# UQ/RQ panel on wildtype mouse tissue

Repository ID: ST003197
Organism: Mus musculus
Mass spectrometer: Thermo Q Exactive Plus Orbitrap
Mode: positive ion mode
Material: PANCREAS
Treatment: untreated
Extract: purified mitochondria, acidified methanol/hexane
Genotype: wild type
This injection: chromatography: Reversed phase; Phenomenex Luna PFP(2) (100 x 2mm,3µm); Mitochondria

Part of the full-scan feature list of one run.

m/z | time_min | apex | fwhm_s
944.487 | 1.92 | 2.5e4 | 11
860.502 | 1.92 | 4.8e4 | 5
820.583 | 1.92 | 3.4e4 | 2
903.589 | 1.93 | 3.2e4 | 7
850.493 | 1.93 | 2.1e4 | 1
926.521 | 1.93 | 5.1e4 | 7
875.522 | 1.93 | 2.4e4 | 2
862.529 | 1.94 | 3.7e4 | 16
843.668 | 1.94 | 2.7e4 | 3
865.571 | 1.94 | 2.6e4 | 14
957.520 | 1.94 | 2.3e4 | 5
600.510 | 1.94 | 2.2e4 | 2
864.546 | 1.94 | 3.2e4 | 1
884.522 | 1.95 | 3.2e4 | 5
824.609 | 1.95 | 2.3e4 | 4
722.509 | 1.95 | 2.0e4 | 3
635.479 | 1.95 | 6.2e4 | 3
731.582 | 1.95 | 4.0e4 | 8
866.684 | 1.95 | 3.5e4 | 1
721.574 | 1.95 | 2.7e4 | 5
637.472 | 1.96 | 5.7e4 | 3
738.617 | 1.96 | 4.7e4 | 3
815.559 | 1.96 | 3.5e4 | 1
799.542 | 1.96 | 3.4e4 | 5
930.626 | 1.96 | 2.7e4 | 4
917.520 | 1.96 | 2.5e4 | 7
617.474 | 1.96 | 2.8e4 | 3
764.601 | 1.96 | 7.1e4 | 4
815.541 | 1.96 | 4.9e4 | 14
765.524 | 1.96 | 4.2e4 | 3
878.573 | 1.96 | 2.9e4 | 5
948.740 | 1.96 | 2.2e4 | 11
798.554 | 1.96 | 5.9e4 | 3
822.538 | 1.96 | 5.3e4 | 4
864.539 | 1.96 | 3.7e4 | 8
875.532 | 1.96 | 2.5e4 | 2
749.524 | 1.96 | 2.4e4 | 7
803.536 | 1.96 | 2.2e4 | 7
748.627 | 1.97 | 7.7e4 | 3
917.701 | 1.97 | 7.4e4 | 2
802.512 | 1.97 | 4.0e4 | 5
916.535 | 1.97 | 4.0e4 | 5
820.572 | 1.97 | 3.8e4 | 5
861.503 | 1.97 | 3.1e4 | 2
877.559 | 1.97 | 3.1e4 | 20
620.436 | 1.97 | 3.0e4 | 22
846.615 | 1.97 | 2.3e4 | 7
914.761 | 1.97 | 2.1e4 | 10
848.541 | 1.97 | 7.3e4 | 4
828.537 | 1.97 | 5.1e4 | 10
826.567 | 1.97 | 3.3e4 | 4
850.524 | 1.97 | 2.7e4 | 7
636.487 | 1.97 | 2.6e4 | 3
784.286 | 1.97 | 2.4e4 | 8
933.534 | 1.97 | 2.4e4 | 7
932.519 | 1.97 | 2.1e4 | 3
930.601 | 1.97 | 2.1e4 | 4
891.588 | 1.97 | 2.0e4 | 2
617.481 | 1.97 | 2.6e4 | 2
821.538 | 1.97 | 2.5e4 | 2
923.738 | 1.98 | 3.3e4 | 3
866.657 | 1.98 | 2.6e4 | 12
824.593 | 1.98 | 2.2e4 | 3
875.520 | 1.98 | 2.2e4 | 2
764.623 | 1.98 | 7.4e4 | 2
823.549 | 1.98 | 2.8e4 | 3
843.688 | 1.98 | 2.7e4 | 2
852.522 | 1.98 | 2.7e4 | 12
802.652 | 1.98 | 2.3e4 | 3
738.599 | 1.98 | 2.0e4 | 1
913.570 | 1.99 | 2.4e4 | 11
872.542 | 1.99 | 2.0e4 | 1
874.531 | 1.99 | 4.7e4 | 7
928.581 | 1.99 | 3.3e4 | 6
903.566 | 1.99 | 2.5e4 | 2
860.507 | 2.00 | 4.8e4 | 11
834.239 | 2.00 | 2.3e4 | 7
759.346 | 2.00 | 2.2e4 | 1
865.572 | 2.00 | 2.4e4 | 7
631.556 | 2.00 | 3.1e4 | 57
862.518 | 2.01 | 3.2e4 | 2
846.634 | 2.01 | 2.8e4 | 1
957.527 | 2.01 | 2.6e4 | 11
861.516 | 2.02 | 2.9e4 | 1
748.629 | 2.02 | 5.6e4 | 1
615.956 | 2.02 | 3.4e4 | 4
864.550 | 2.02 | 2.7e4 | 2
700.555 | 2.03 | 3.7e4 | 4
943.485 | 2.03 | 2.9e4 | 5
600.500 | 2.03 | 2.7e4 | 4
884.505 | 2.03 | 2.5e4 | 2
878.583 | 2.03 | 2.5e4 | 3
903.592 | 2.03 | 3.3e4 | 8
820.584 | 2.04 | 2.7e4 | 1
928.579 | 2.05 | 2.8e4 | 2
689.486 | 2.05 | 2.7e4 | 4
824.610 | 2.05 | 2.1e4 | 3
798.605 | 2.05 | 3.9e4 | 1
882.621 | 2.05 | 2.8e4 | 3
799.555 | 2.05 | 2.5e4 | 5
930.623 | 2.05 | 2.3e4 | 3
861.524 | 2.06 | 2.5e4 | 3
846.637 | 2.06 | 3.2e4 | 1
928.609 | 2.06 | 3.0e4 | 2
874.530 | 2.06 | 2.9e4 | 2
699.459 | 2.06 | 2.3e4 | 2
826.571 | 2.06 | 2.3e4 | 2
600.510 | 2.07 | 2.4e4 | 7
834.253 | 2.07 | 2.6e4 | 1
823.553 | 2.07 | 2.1e4 | 1
860.503 | 2.07 | 3.9e4 | 2
731.580 | 2.07 | 3.9e4 | 6
741.517 | 2.08 | 2.2e4 | 3
844.613 | 2.08 | 2.1e4 | 1
944.488 | 2.08 | 2.4e4 | 2
850.500 | 2.09 | 2.3e4 | 1
600.511 | 2.09 | 2.5e4 | 3
908.612 | 2.09 | 2.1e4 | 7
754.558 | 2.10 | 3.3e4 | 1
834.241 | 2.10 | 2.3e4 | 6
884.518 | 2.10 | 2.5e4 | 1
833.253 | 2.10 | 2.5e4 | 1
846.634 | 2.10 | 2.7e4 | 2
856.593 | 2.11 | 3.4e4 | 1
861.519 | 2.11 | 2.8e4 | 4
943.479 | 2.11 | 2.6e4 | 2
903.566 | 2.11 | 2.5e4 | 1
850.519 | 2.11 | 2.3e4 | 1
644.494 | 2.12 | 3.3e4 | 2
886.549 | 2.13 | 4.6e4 | 21
656.534 | 2.13 | 3.4e4 | 4
932.519 | 2.13 | 2.6e4 | 2
774.617 | 2.13 | 4.6e4 | 8
865.562 | 2.13 | 2.2e4 | 3
912.568 | 2.13 | 3.6e4 | 28
884.527 | 2.13 | 2.1e4 | 2
917.521 | 2.13 | 2.1e4 | 6
878.582 | 2.13 | 3.1e4 | 2
933.536 | 2.14 | 2.7e4 | 6
875.530 | 2.14 | 2.3e4 | 1
858.499 | 2.14 | 8.0e4 | 2
692.506 | 2.14 | 6.0e4 | 4
881.592 | 2.14 | 3.6e4 | 6
700.532 | 2.14 | 2.1e4 | 8
875.729 | 2.15 | 4.4e4 | 12
865.524 | 2.15 | 2.1e4 | 1
630.550 | 2.15 | 7.9e4 | 76
843.686 | 2.15 | 3.8e4 | 3
827.568 | 2.15 | 2.7e4 | 1
820.550 | 2.15 | 5.7e4 | 2
901.563 | 2.15 | 2.6e4 | 10
914.760 | 2.15 | 2.3e4 | 4
758.937 | 2.15 | 2.3e4 | 3
902.748 | 2.15 | 6.9e4 | 12
758.856 | 2.15 | 6.3e4 | 36
774.632 | 2.15 | 4.5e4 | 1
928.581 | 2.15 | 3.3e4 | 5
874.725 | 2.16 | 7.8e4 | 12
852.534 | 2.16 | 2.5e4 | 3
758.276 | 2.16 | 6.7e4 | 40
706.539 | 2.16 | 3.9e4 | 6
784.286 | 2.16 | 2.8e4 | 6
704.550 | 2.16 | 2.6e4 | 17
621.459 | 2.16 | 2.2e4 | 1
884.498 | 2.16 | 2.9e4 | 1
815.707 | 2.16 | 6.5e4 | 36
868.527 | 2.16 | 3.6e4 | 5
944.490 | 2.16 | 2.7e4 | 3
749.623 | 2.17 | 3.5e4 | 11
882.599 | 2.17 | 3.0e4 | 3
866.512 | 2.17 | 2.3e4 | 3
765.595 | 2.17 | 2.3e4 | 1
852.545 | 2.17 | 3.8e4 | 2
842.660 | 2.17 | 7.4e4 | 12
912.554 | 2.17 | 3.2e4 | 6
727.545 | 2.17 | 3.0e4 | 24
749.524 | 2.17 | 2.7e4 | 7
729.543 | 2.17 | 2.1e4 | 2
928.598 | 2.18 | 3.6e4 | 2
821.524 | 2.18 | 5.2e4 | 5
832.245 | 2.18 | 3.1e4 | 6
869.543 | 2.18 | 2.7e4 | 3
851.554 | 2.18 | 2.5e4 | 1
687.394 | 2.18 | 2.3e4 | 5
976.769 | 2.18 | 2.2e4 | 1
864.663 | 2.18 | 8.5e4 | 2
875.543 | 2.18 | 4.1e4 | 7
844.512 | 2.18 | 2.5e4 | 2
670.510 | 2.18 | 2.2e4 | 3
749.508 | 2.18 | 3.6e4 | 1
815.691 | 2.18 | 6.3e4 | 1
862.530 | 2.18 | 3.8e4 | 5
867.665 | 2.18 | 3.2e4 | 7
898.722 | 2.19 | 3.1e4 | 8
606.462 | 2.19 | 2.3e4 | 6
925.719 | 2.19 | 2.2e4 | 1
874.541 | 2.19 | 6.3e4 | 8
703.551 | 2.19 | 3.9e4 | 15
950.748 | 2.19 | 3.5e4 | 6
722.494 | 2.19 | 2.9e4 | 3
